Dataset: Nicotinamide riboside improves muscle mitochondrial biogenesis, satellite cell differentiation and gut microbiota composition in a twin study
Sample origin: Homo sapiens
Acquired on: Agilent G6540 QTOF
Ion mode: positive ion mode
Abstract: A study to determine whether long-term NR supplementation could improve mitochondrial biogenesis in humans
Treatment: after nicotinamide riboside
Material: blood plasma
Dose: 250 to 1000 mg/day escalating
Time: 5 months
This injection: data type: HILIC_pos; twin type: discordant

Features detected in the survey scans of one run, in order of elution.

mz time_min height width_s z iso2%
205.068 5.25 1.1e3 2 - -
150.111 5.25 7.1e2 6 - -
362.926 5.25 3.7e2 8 - -
114.055 5.26 9.0e2 5 - -
453.397 5.26 5.6e2 18 - -
377.322 5.27 6.7e2 6 - -
395.355 5.27 6.3e2 16 - -
450.320 5.27 4.5e2 13 - -
537.529 5.27 4.3e2 6 - -
288.087 5.27 3.8e2 8 - -
351.330 5.27 3.8e2 21 - -
80.948 5.28 1.4e3 16 - -
156.113 5.28 6.7e2 21 - -
196.125 5.28 5.2e2 7 - -
333.298 5.28 5.1e2 9 - -
363.309 5.28 4.9e2 9 - -
265.116 5.28 4.0e2 6 - -
256.177 5.28 3.7e2 5 - -
585.472 5.28 3.7e2 5 - -
220.030 5.29 7.0e2 2 - -
223.154 5.29 7.0e2 29 - -
360.124 5.29 6.0e2 6 - -
210.159 5.29 5.5e2 3 - -
166.122 5.29 4.2e2 12 - -
601.467 5.29 4.1e2 9 - -
384.346 5.30 6.7e2 12 - -
89.060 5.30 4.0e2 20 - -
199.130 5.31 7.7e2 6 - -
330.098 5.31 5.3e2 8 - -
234.220 5.31 3.8e2 5 - -
599.234 5.32 6.7e2 10 - -
334.136 5.32 4.4e2 8 - -
157.170 5.32 4.2e2 9 - -
111.092 5.32 4.0e2 7 - -
90.935 5.32 3.9e2 6 - -
359.125 5.33 2.0e3 18 - -
119.049 5.33 1.5e3 2 - -
416.146 5.33 1.5e3 4 1 -
250.178 5.33 9.4e2 14 - -
193.143 5.33 6.3e2 31 - -
155.117 5.33 5.4e2 4 - -
294.032 5.33 5.3e2 4 - -
362.018 5.33 4.7e2 4 - -
528.195 5.33 4.3e2 7 - -
432.119 5.33 3.8e2 6 - -
413.266 5.34 1.7e3 22 - -
415.055 5.34 1.1e3 3 - -
406.329 5.34 1.0e3 23 - -
289.070 5.34 5.5e2 7 - -
457.160 5.34 4.4e2 18 - -
513.417 5.34 4.4e2 24 - -
383.387 5.34 4.2e2 7 - -
429.058 5.34 3.8e2 4 - -
408.307 5.35 4.5e2 7 - -
587.547 5.35 4.3e2 23 - -
541.450 5.35 4.1e2 9 - -
337.143 5.35 3.7e2 6 - -
237.170 5.36 1.0e3 15 - -
251.183 5.36 5.5e2 3 - -
213.197 5.36 4.1e2 6 - -
211.068 5.36 4.0e2 6 - -
267.176 5.36 3.9e2 7 - -
239.149 5.37 8.4e2 4 - -
170.127 5.37 4.8e2 13 - -
615.488 5.37 4.3e2 6 - -
702.540 5.37 3.9e2 6 - -
276.145 5.38 2.3e3 3 - -
386.124 5.38 1.2e3 18 - -
158.092 5.38 4.0e2 17 - -
361.327 5.39 2.2e3 15 1 -
364.343 5.39 9.2e2 5 - -
309.227 5.39 7.3e2 6 - -
414.269 5.39 6.2e2 15 - -
865.501 5.39 5.7e2 4 - -
143.081 5.39 5.2e2 4 - -
148.096 5.39 4.4e2 4 - -
256.176 5.40 4.9e2 3 - -
497.424 5.40 4.9e2 15 - -
685.434 5.41 1.1e3 15 1 -
199.102 5.41 1.1e3 3 - -
251.185 5.41 7.4e2 6 - -
114.065 5.41 4.7e2 12 - -
171.150 5.41 4.1e2 8 - -
376.302 5.42 8.5e2 16 - -
377.324 5.42 7.8e2 13 - -
243.291 5.42 7.2e2 6 - -
244.080 5.42 6.5e2 13 - -
145.049 5.42 5.2e2 14 - -
199.099 5.42 5.2e2 9 - -
237.233 5.42 5.1e2 22 - -
223.156 5.42 4.1e2 7 - -
210.162 5.43 5.9e2 7 - -
163.060 5.43 5.7e2 11 - -
390.103 5.43 5.1e2 6 - -
241.131 5.45 8.4e2 3 - -
209.137 5.45 5.6e2 17 - -
644.493 5.45 5.4e2 46 - -
256.172 5.45 4.8e2 4 - -
322.285 5.45 4.6e2 12 - -
140.069 5.46 1.8e3 21 - -
131.081 5.46 5.7e2 6 - -
289.072 5.46 5.0e2 7 - -
267.177 5.46 4.2e2 4 - -
407.067 5.46 3.8e2 6 - -
658.507 5.47 5.5e2 13 - -
87.044 5.47 4.4e2 7 - -
226.161 5.48 7.9e2 6 - -
105.073 5.48 6.6e2 13 - -
381.341 5.48 4.9e2 5 - -
502.201 5.48 4.7e2 12 - -
378.314 5.48 3.8e2 4 - -
474.187 5.48 3.7e2 14 - -
180.087 5.49 2.1e3 13 - -
468.389 5.49 1.3e3 80 - -
145.098 5.49 8.6e2 5 - -
142.097 5.49 6.1e2 20 - -
145.985 5.49 5.5e2 16 - -
138.060 5.49 5.2e2 6 - -
450.321 5.49 4.8e2 18 - -
497.419 5.49 4.1e2 7 - -
425.366 5.49 4.1e2 10 - -
195.074 5.50 1.5e3 4 - -
56.049 5.50 9.6e2 14 - -
138.058 5.50 6.5e2 15 - -
265.022 5.50 6.2e2 8 - -
161.128 5.51 6.0e2 6 - -
143.119 5.51 5.9e2 9 - -
216.923 5.51 4.0e2 6 - -
281.197 5.51 3.9e2 10 - -
375.135 5.51 3.9e2 2 - -
217.104 5.51 3.9e2 12 - -
198.127 5.52 2.1e3 57 - -
501.197 5.52 1.5e3 19 - -
367.141 5.52 7.5e2 4 - -
82.945 5.52 7.0e2 9 - -
111.056 5.52 5.3e2 9 - -
569.379 5.52 4.6e2 17 - -
57.033 5.52 4.5e2 17 - -
557.446 5.52 3.7e2 10 - -
413.084 5.53 2.0e3 9 - -
391.102 5.53 1.7e3 10 - -
266.173 5.53 8.5e2 18 - -
133.084 5.53 6.0e2 7 - -
394.165 5.53 5.1e2 18 - -
407.332 5.53 4.0e2 8 - -
412.089 5.54 4.8e2 4 - -
263.074 5.54 4.1e2 6 - -
161.092 5.55 1.3e3 3 - -
364.340 5.55 9.3e2 33 - -
242.221 5.55 4.5e2 14 - -
173.128 5.56 8.4e2 4 - -
155.081 5.56 7.4e2 5 - -
453.398 5.56 5.0e2 9 - -
300.200 5.56 4.4e2 3 - -
148.097 5.56 3.9e2 6 - -
187.057 5.57 5.7e2 12 - -
212.174 5.57 5.3e2 14 - -
123.055 5.57 4.5e2 28 - -
227.172 5.58 7.5e2 8 - -
243.289 5.58 6.2e2 5 - -
143.082 5.58 4.7e2 4 - -
309.225 5.58 4.4e2 6 - -
735.989 5.58 4.1e2 3 - -
501.065 5.59 2.2e3 2 - -
441.996 5.59 1.7e3 4 - -
316.982 5.59 1.7e3 4 - -
567.011 5.59 1.3e3 2 - -
463.979 5.59 1.0e3 4 - -
588.992 5.59 9.6e2 2 - -
226.158 5.59 6.0e2 8 - -
292.202 5.59 5.5e2 2 - -
336.313 5.59 5.4e2 14 - -
383.396 5.59 4.9e2 4 - -
203.104 5.59 4.8e2 4 - -
545.027 5.60 2.0e3 2 - -
148.004 5.60 1.9e3 4 - -
817.040 5.60 1.9e3 2 - -
839.022 5.60 1.2e3 2 - -
714.006 5.60 8.3e2 2 - -
128.018 5.60 8.0e2 2 - -
861.006 5.60 7.6e2 2 - -
143.048 5.60 6.6e2 2 - -
196.126 5.60 5.3e2 12 - -
198.161 5.60 5.3e2 5 - -
212.103 5.61 1.5e3 2 - -
382.378 5.61 9.2e2 13 - -
435.319 5.62 5.9e2 7 - -
208.133 5.62 5.5e2 13 - -
256.175 5.62 5.5e2 19 - -
145.076 5.62 4.5e2 13 - -
381.341 5.62 4.4e2 6 - -
226.127 5.62 4.0e2 5 - -
339.344 5.63 7.4e2 10 - -
408.370 5.64 9.2e2 10 - -
436.337 5.64 4.3e2 4 - -
708.495 5.64 4.3e2 4 - -
679.512 5.65 4.9e2 9 - -
90.976 5.66 1.8e3 4 - -
361.018 5.66 6.4e2 7 - -
125.032 5.66 6.1e2 3 - -
